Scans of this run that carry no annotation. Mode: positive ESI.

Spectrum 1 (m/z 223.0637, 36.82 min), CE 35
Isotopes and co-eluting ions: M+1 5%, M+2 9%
209.1159 | 77; 208.1258 | 211; 207.0556 | 999; 182.9428 | 89

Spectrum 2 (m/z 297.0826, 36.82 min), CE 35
281.0590 | 999

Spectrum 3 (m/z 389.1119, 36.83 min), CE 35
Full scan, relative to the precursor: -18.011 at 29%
371.0178 | 180; 296.9208 | 999; 223.1572 | 59; 166.8857 | 75

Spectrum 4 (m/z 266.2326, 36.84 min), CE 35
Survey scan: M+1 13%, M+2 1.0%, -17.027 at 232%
251.0301 | 133; 249.2581 | 999; 225.1335 | 58

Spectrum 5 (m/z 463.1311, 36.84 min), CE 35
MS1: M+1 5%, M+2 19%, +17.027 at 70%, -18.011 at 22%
452.3575 | 49; 445.0063 | 999; 442.2728 | 80; 439.4417 | 49; 429.3057 | 41; 422.0484 | 315; 416.7490 | 43; 399.1654 | 59; 371.1054 | 106; 297.0714 | 152; 238.2398 | 49; 223.2187 | 81; 193.1099 | 43; 163.1476 | 43

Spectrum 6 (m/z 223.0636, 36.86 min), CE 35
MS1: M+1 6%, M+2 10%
209.0797 | 88; 208.1205 | 194; 207.0697 | 999; 182.9590 | 95

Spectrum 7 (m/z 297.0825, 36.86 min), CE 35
281.1084 | 999

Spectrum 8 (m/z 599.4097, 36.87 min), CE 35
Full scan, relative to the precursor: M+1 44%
581.4315 | 551; 563.4700 | 71; 543.3821 | 49; 507.3623 | 486; 441.4207 | 50; 427.2817 | 201; 419.2850 | 99; 391.2507 | 362; 371.4346 | 40; 365.3486 | 70; 355.3018 | 40; 325.1971 | 60; 301.3094 | 48; 299.2104 | 161; 291.1864 | 44; 287.1851 | 89; 281.2215 | 53; 247.2136 | 72; 221.2697 | 999; 203.2563 | 110

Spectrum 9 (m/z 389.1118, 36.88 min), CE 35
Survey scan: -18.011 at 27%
371.1306 | 169; 370.4047 | 51; 296.9753 | 999; 282.2065 | 52; 281.1559 | 75; 223.1000 | 80; 167.0606 | 69; 149.1443 | 100

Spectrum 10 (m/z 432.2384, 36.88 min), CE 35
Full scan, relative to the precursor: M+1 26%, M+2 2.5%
387.1033 | 999; 369.3206 | 63; 281.0742 | 91; 267.1692 | 48

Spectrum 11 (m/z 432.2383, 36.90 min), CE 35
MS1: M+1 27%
388.1528 | 150; 387.1031 | 999; 369.1716 | 67; 281.0922 | 90; 267.0509 | 49

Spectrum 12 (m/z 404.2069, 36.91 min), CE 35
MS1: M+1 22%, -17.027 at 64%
387.0356 | 999; 386.3648 | 128

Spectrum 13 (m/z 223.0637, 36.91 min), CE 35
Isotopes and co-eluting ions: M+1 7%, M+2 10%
208.9934 | 94; 207.0854 | 999

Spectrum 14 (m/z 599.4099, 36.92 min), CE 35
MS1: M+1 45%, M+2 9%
581.4151 | 449; 563.4297 | 83; 543.3207 | 48; 525.3792 | 44; 507.3305 | 615; 441.3513 | 64; 427.4620 | 194; 425.4102 | 43; 419.4162 | 147; 401.2761 | 42; 391.3105 | 409; 373.3603 | 93; 365.3115 | 63; 327.1494 | 50; 325.2530 | 41; 299.3169 | 168; 247.1382 | 117; 221.1914 | 999; 181.0742 | 57

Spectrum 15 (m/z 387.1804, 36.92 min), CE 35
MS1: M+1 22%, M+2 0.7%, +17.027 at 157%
369.1895 | 176; 281.0493 | 999; 265.1260 | 316; 263.1046 | 577; 245.0418 | 127; 232.9969 | 145; 203.0985 | 55; 145.0533 | 117; 137.1149 | 112; 127.0850 | 354; 119.1187 | 250

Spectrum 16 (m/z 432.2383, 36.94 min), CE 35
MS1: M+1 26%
388.2036 | 128; 387.0695 | 999; 369.1601 | 60; 281.0945 | 84; 267.0492 | 46

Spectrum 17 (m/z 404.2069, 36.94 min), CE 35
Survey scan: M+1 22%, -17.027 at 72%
387.0822 | 999; 386.4435 | 186

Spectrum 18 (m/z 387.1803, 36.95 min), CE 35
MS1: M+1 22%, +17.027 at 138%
369.1395 | 170; 281.0873 | 999; 265.1784 | 278; 263.0432 | 557; 245.1812 | 119; 233.1329 | 144; 214.8648 | 46; 203.1100 | 54; 145.0479 | 131; 137.0742 | 93; 127.0235 | 380; 119.0998 | 272

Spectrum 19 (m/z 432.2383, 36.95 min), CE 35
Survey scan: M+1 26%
388.0103 | 999; 370.2650 | 53; 282.2069 | 46

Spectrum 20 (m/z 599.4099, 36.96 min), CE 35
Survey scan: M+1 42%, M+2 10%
581.3903 | 401; 563.4769 | 101; 507.3547 | 539; 453.3637 | 45; 441.2794 | 49; 427.2603 | 255; 419.4597 | 129; 391.3834 | 345; 373.3499 | 55; 365.2424 | 104; 301.3058 | 64; 299.2846 | 136; 287.1788 | 60; 281.2629 | 42; 247.2031 | 99; 221.1742 | 999; 209.2063 | 57; 207.2426 | 70; 203.2010 | 105

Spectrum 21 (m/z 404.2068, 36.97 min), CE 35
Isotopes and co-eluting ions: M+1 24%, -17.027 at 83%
386.9779 | 999

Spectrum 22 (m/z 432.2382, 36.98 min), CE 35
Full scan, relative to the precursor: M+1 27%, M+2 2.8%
387.1102 | 999; 369.3044 | 52; 281.1874 | 76; 267.1039 | 43

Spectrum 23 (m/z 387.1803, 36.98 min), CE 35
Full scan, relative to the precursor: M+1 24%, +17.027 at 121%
369.2073 | 130; 281.1547 | 999; 265.1414 | 253; 263.0273 | 527; 245.1840 | 105; 233.1057 | 126; 203.0659 | 48; 145.0219 | 135; 137.1123 | 66; 127.0776 | 301; 119.0516 | 209

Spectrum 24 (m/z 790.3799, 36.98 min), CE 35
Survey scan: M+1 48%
775.3179 | 118; 754.4007 | 110; 753.7456 | 296; 746.0977 | 190; 744.1506 | 107; 690.5600 | 108; 671.1120 | 140; 664.1921 | 130; 652.7266 | 170; 648.6249 | 238; 628.4178 | 206; 606.4682 | 111; 584.8211 | 119; 563.6309 | 72; 464.9528 | 133; 443.4225 | 113; 404.1541 | 999; 308.8801 | 46; 277.1478 | 102

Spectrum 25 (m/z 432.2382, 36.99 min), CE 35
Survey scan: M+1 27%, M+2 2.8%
388.2130 | 999; 387.3112 | 395; 370.2156 | 69; 282.1631 | 71; 281.0997 | 63

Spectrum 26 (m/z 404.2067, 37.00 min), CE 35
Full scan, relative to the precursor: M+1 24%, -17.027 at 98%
386.9622 | 999

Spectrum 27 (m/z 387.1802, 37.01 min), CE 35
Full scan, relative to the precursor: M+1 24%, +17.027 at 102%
369.2708 | 159; 281.0797 | 999; 265.1265 | 247; 263.0718 | 481; 245.1731 | 112; 233.1812 | 108; 203.0514 | 52; 145.0916 | 109; 137.0971 | 97; 127.1335 | 330; 119.0894 | 232

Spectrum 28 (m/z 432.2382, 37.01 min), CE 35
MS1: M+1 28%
387.1236 | 999; 369.2229 | 70; 281.0665 | 92; 267.1294 | 45

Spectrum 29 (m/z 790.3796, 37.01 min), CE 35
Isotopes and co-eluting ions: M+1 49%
777.6456 | 178; 772.2888 | 755; 758.2051 | 285; 710.7830 | 212; 702.3973 | 278; 701.5239 | 82; 697.0500 | 425; 626.3819 | 262; 598.3228 | 200; 568.0193 | 72; 547.2580 | 318; 404.0765 | 672; 403.1760 | 555; 387.2898 | 999; 386.6794 | 98

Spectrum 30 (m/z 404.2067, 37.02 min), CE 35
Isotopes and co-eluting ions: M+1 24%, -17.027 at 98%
388.1577 | 999

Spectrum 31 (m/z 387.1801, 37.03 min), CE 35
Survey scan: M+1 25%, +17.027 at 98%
369.1854 | 252; 281.0637 | 999; 265.1628 | 284; 263.0160 | 529; 245.0521 | 114; 233.0020 | 172; 145.1744 | 122; 137.0378 | 79; 127.0525 | 324; 119.1581 | 205

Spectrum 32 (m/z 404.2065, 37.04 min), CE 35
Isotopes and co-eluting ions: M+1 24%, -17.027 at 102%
386.9941 | 999

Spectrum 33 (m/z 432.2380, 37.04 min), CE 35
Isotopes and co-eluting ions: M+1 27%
387.0865 | 999; 369.2804 | 55; 281.1615 | 88; 267.0735 | 43

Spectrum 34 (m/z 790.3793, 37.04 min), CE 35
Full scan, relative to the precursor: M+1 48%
773.3717 | 74; 772.5513 | 226; 771.3060 | 63; 744.3691 | 140; 738.3402 | 103; 672.7333 | 118; 654.7267 | 73; 650.2634 | 126; 649.3857 | 136; 597.0447 | 101; 572.2871 | 51; 522.5681 | 63; 403.9324 | 999; 403.2974 | 476; 387.1256 | 259; 369.3996 | 41; 271.9628 | 80

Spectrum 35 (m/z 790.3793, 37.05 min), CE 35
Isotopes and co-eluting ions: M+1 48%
774.2983 | 330; 773.3201 | 999; 772.4048 | 71; 759.5296 | 679; 755.2895 | 552; 744.0776 | 507; 632.0822 | 153; 631.4553 | 116; 629.6611 | 217; 589.2239 | 73; 567.5678 | 400; 522.4031 | 578; 450.4531 | 284; 443.1899 | 387; 405.1255 | 487; 386.9838 | 107

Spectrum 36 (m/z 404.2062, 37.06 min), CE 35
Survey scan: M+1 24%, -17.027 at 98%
386.9324 | 999

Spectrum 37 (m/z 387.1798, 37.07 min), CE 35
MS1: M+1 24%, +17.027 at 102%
369.0967 | 141; 281.0466 | 999; 265.2484 | 281; 262.9844 | 515; 245.0646 | 129; 233.0906 | 130; 203.0683 | 49; 145.0426 | 119; 137.0833 | 86; 127.0110 | 289; 119.0233 | 238

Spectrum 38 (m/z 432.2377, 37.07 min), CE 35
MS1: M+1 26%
387.0744 | 999; 369.1339 | 64; 281.0992 | 91; 267.1242 | 50

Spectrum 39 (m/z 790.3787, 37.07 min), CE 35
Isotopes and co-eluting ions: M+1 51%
772.2323 | 169; 752.0969 | 193; 712.9472 | 41; 651.5652 | 109; 623.1196 | 67; 502.5830 | 73; 403.8508 | 999; 387.2673 | 500; 370.8802 | 88

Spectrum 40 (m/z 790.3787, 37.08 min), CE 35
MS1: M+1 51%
781.8741 | 416; 772.7129 | 292; 753.0572 | 442; 744.9571 | 417; 733.7069 | 958; 718.8412 | 462; 652.8154 | 387; 649.9731 | 223; 629.3487 | 164; 599.6113 | 863; 597.6989 | 278; 585.3008 | 561; 577.9514 | 350; 519.9075 | 571; 403.9144 | 999; 388.3035 | 900; 254.0824 | 242

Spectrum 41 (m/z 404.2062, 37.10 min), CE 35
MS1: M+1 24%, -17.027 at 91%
387.0155 | 999

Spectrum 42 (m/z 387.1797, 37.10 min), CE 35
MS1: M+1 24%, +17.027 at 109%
369.1291 | 135; 281.0621 | 999; 265.2188 | 259; 263.0645 | 532; 245.1129 | 110; 233.0974 | 172; 203.0857 | 71; 145.0739 | 121; 137.1182 | 65; 127.1062 | 363; 119.1347 | 247

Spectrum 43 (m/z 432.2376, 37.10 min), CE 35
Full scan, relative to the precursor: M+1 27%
387.0616 | 999; 369.1451 | 57; 281.2160 | 79; 267.0415 | 40

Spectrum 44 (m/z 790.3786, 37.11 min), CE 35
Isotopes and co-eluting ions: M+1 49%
772.8411 | 259; 772.1873 | 999; 744.1002 | 707; 732.4088 | 839; 730.4352 | 358; 727.2250 | 253; 669.8782 | 191; 603.4144 | 143; 591.9833 | 128; 586.8678 | 374; 528.8297 | 454; 504.5404 | 299; 414.8459 | 211; 403.9924 | 837; 387.0724 | 718; 349.2894 | 52

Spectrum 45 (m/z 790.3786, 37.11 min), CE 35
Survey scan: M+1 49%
756.1278 | 923; 753.4814 | 168; 730.9168 | 252; 699.0672 | 592; 562.6995 | 399; 527.4331 | 205; 497.5375 | 88; 486.4399 | 94; 404.7049 | 523; 403.4290 | 999

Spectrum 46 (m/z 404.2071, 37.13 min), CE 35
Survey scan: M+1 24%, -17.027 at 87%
387.0555 | 999; 386.3932 | 90

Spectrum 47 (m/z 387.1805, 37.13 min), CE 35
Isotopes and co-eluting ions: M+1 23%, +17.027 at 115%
369.2555 | 144; 281.0675 | 999; 265.1398 | 301; 263.0397 | 609; 245.1048 | 127; 233.0523 | 150; 203.1111 | 61; 145.0683 | 130; 137.1540 | 62; 127.1073 | 389; 119.0544 | 229

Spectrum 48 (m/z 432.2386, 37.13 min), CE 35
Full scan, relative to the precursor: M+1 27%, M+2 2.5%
387.0857 | 999; 369.1500 | 64; 281.0562 | 90; 267.1608 | 48

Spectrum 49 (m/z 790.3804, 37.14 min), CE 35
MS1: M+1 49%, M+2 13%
780.0051 | 413; 772.5613 | 96; 771.9603 | 229; 753.0961 | 170; 747.5182 | 306; 692.7466 | 346; 670.4874 | 111; 663.7299 | 105; 649.4562 | 280; 645.6306 | 246; 605.0232 | 169; 590.2938 | 164; 521.1671 | 154; 515.4958 | 303; 502.8458 | 108; 428.9613 | 138; 403.9149 | 999; 387.1478 | 276; 354.7312 | 45; 265.1359 | 115; 242.2615 | 60

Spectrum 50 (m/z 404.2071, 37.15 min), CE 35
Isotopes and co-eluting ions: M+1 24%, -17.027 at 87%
388.0919 | 999

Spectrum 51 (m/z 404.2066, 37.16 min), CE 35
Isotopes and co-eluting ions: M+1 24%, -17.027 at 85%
386.9761 | 999

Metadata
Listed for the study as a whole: Physcomitrium patens, blank sample
Mass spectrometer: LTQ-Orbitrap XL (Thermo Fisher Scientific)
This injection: treatment: 18O treatment; tissue: gametophore; strain: Gransden; organism: Physcomitrium patens
Data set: Physcomitrella patens metabolite analysis using stable isotopes
